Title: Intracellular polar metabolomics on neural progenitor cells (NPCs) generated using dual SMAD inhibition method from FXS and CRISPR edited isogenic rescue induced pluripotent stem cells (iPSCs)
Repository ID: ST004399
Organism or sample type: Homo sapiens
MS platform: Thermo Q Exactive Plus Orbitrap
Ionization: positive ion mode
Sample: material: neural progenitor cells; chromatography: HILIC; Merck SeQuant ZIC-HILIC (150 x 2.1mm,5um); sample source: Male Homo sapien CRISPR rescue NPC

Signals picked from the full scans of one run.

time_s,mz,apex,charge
496,146.092,2.9e6,1
496,147.070,2.3e6,-
496,147.082,2.1e6,-
496,147.071,1.8e6,-
497,104.107,5.3e6,-
501,133.061,4.7e6,1
503,88.076,9.6e6,-
503,365.105,4.5e6,1
505,104.107,4.0e6,-
505,473.119,1.2e6,1
505,164.118,1.1e6,1
507,136.062,6.7e6,-
507,113.107,2.5e6,-
507,90.055,1.8e6,-
508,74.097,5.8e6,-
508,361.182,2.4e6,1
508,90.092,1.4e6,-
508,125.071,1.2e6,-
510,202.071,1.2e6,1
511,86.060,1.6e6,1
513,104.107,3.8e6,-
513,250.093,3.4e6,-
513,180.032,1.3e6,-
513,87.044,1.1e6,-
513,111.092,8.9e5,-
514,308.091,5.7e7,1
514,88.076,1.0e7,1
514,104.071,3.3e6,1
514,179.048,1.6e6,1
514,118.061,1.6e6,-
514,95.061,9.4e5,-
514,346.046,8.5e5,1
515,105.102,1.0e7,1
515,330.072,8.1e6,1
515,122.081,7.3e6,1
515,114.103,9.9e5,-
517,104.118,3.1e6,-
517,138.102,2.6e6,-
517,168.069,1.0e6,-
520,148.060,2.1e8,1
520,130.050,8.5e7,1
520,84.045,5.0e7,1
520,102.055,1.6e7,1
520,399.144,1.6e7,1
520,149.064,1.2e7,1
520,118.061,6.2e6,1
520,171.076,2.2e6,-
520,106.050,1.9e6,-
520,340.027,1.3e6,-
520,216.063,1.3e6,-
520,298.096,1.1e6,-
520,76.040,1.0e6,-
520,131.034,8.7e5,-
520,85.029,7.8e5,-
521,86.097,2.6e6,-
523,98.984,1.2e6,-
524,184.091,1.1e6,-
525,104.107,6.8e6,-
525,184.087,1.5e6,-
525,184.089,1.3e6,-
525,183.992,1.1e6,-
527,367.139,9.9e7,1
527,263.049,1.2e6,-
528,184.073,1.1e9,1
528,125.000,4.9e6,-
528,185.070,3.9e6,1
528,550.204,2.9e6,1
528,98.984,1.8e6,-
530,262.050,3.1e7,1
530,134.045,5.0e6,-
530,88.040,1.4e6,-
531,206.055,3.9e6,-
531,184.096,1.8e6,-
531,395.160,1.7e6,1
531,184.055,1.4e6,-
531,222.029,1.2e6,-
531,389.121,1.2e6,-
531,184.154,1.1e6,-
532,427.105,1.0e7,1
534,74.097,5.6e6,-
534,227.223,9.0e5,-
534,184.045,8.8e5,-
537,104.107,1.8e7,-
537,114.066,1.3e6,-
538,86.097,9.2e6,1
538,124.087,1.7e6,-
542,428.036,2.3e6,1
544,132.077,4.3e6,1
544,489.114,1.7e6,1
544,192.032,1.6e6,-
544,310.113,1.6e6,1
544,146.027,1.0e6,-
544,126.055,8.9e5,-
545,212.043,1.5e7,1
545,340.027,1.2e6,1
545,123.040,8.5e5,-
547,405.009,9.4e5,1
547,112.051,8.6e5,-
548,114.066,2.5e7,1
548,204.086,4.6e6,1
548,608.088,4.4e6,1
548,138.055,3.2e6,1
548,124.087,1.7e6,-
548,245.113,1.5e6,1
548,227.125,1.3e6,-
549,144.065,1.1e6,1
549,324.058,7.7e5,-
552,74.097,6.5e6,-
552,140.118,3.0e6,-
552,126.055,9.1e5,-
554,88.076,8.8e6,-
554,141.102,9.3e5,-
555,124.087,1.7e6,-
555,125.071,1.1e6,-
555,123.040,9.1e5,-
557,105.102,7.8e6,-
557,123.055,5.2e6,-
557,231.097,1.3e6,1
558,138.102,1.5e6,-
561,88.076,9.2e6,-
561,87.092,7.8e5,-
562,104.107,4.3e7,-
562,105.102,8.9e6,1
562,74.097,6.1e6,-
565,90.092,1.1e6,-
567,142.026,1.1e7,1
567,123.055,5.0e6,-
567,283.045,1.7e6,-
568,114.066,2.6e6,-
571,131.118,4.4e6,-
578,131.118,1.2e7,-
578,74.097,6.7e6,-
578,114.091,5.1e6,-
578,223.074,2.9e6,1
581,126.055,1.1e6,-
584,131.118,1.5e7,1
585,324.058,1.1e6,1
587,447.067,1.1e6,1
588,124.087,1.5e6,-
589,104.107,7.6e7,1
589,123.055,5.8e6,-
592,105.102,1.5e6,-
594,123.055,5.5e6,-
595,74.097,6.7e6,-
595,584.088,1.4e6,1
597,508.002,1.0e7,1
597,405.009,5.3e6,1
597,422.035,1.4e6,1
597,348.139,8.9e5,1
598,529.971,1.8e6,1
602,366.096,1.4e8,1
602,136.062,1.8e7,1
602,237.054,3.4e6,1
602,291.129,1.1e6,1
602,388.078,9.9e5,1
602,291.064,9.0e5,1
602,731.184,8.9e5,1
604,265.111,9.4e6,1
604,122.071,3.6e6,1
604,144.048,1.7e6,-
604,219.043,7.9e5,-
607,617.947,8.2e5,-
608,706.224,1.0e6,-
609,618.072,1.0e6,-
609,617.822,7.6e5,2
611,303.064,9.1e5,1
611,706.081,9.0e5,-
615,305.098,2.1e7,1
615,350.155,1.2e7,1
615,148.060,1.1e7,1
615,130.050,2.3e6,1
615,90.092,1.9e6,-
615,84.045,1.5e6,1
615,327.079,1.4e6,1
615,287.087,8.6e5,1
615,126.055,8.4e5,-
619,74.097,7.0e6,-
619,88.076,4.3e6,-
621,125.071,1.1e6,-
629,528.149,1.7e6,1
629,242.642,1.4e6,2
631,164.118,1.6e6,1
632,88.076,4.4e6,-
634,105.102,2.1e6,-
635,203.150,1.6e6,1
638,74.097,6.7e6,-
638,709.933,2.9e6,1
638,709.790,2.3e6,1
638,165.102,2.2e6,1
638,710.363,1.4e6,-
638,827.920,1.2e6,3
638,709.647,9.9e5,1
638,182.129,9.3e5,-
640,88.076,4.5e6,-
640,710.076,2.6e6,-
640,710.219,2.3e6,-
640,828.087,1.7e6,1
640,828.421,1.1e6,-
640,621.318,8.4e5,-
644,74.097,6.6e6,-
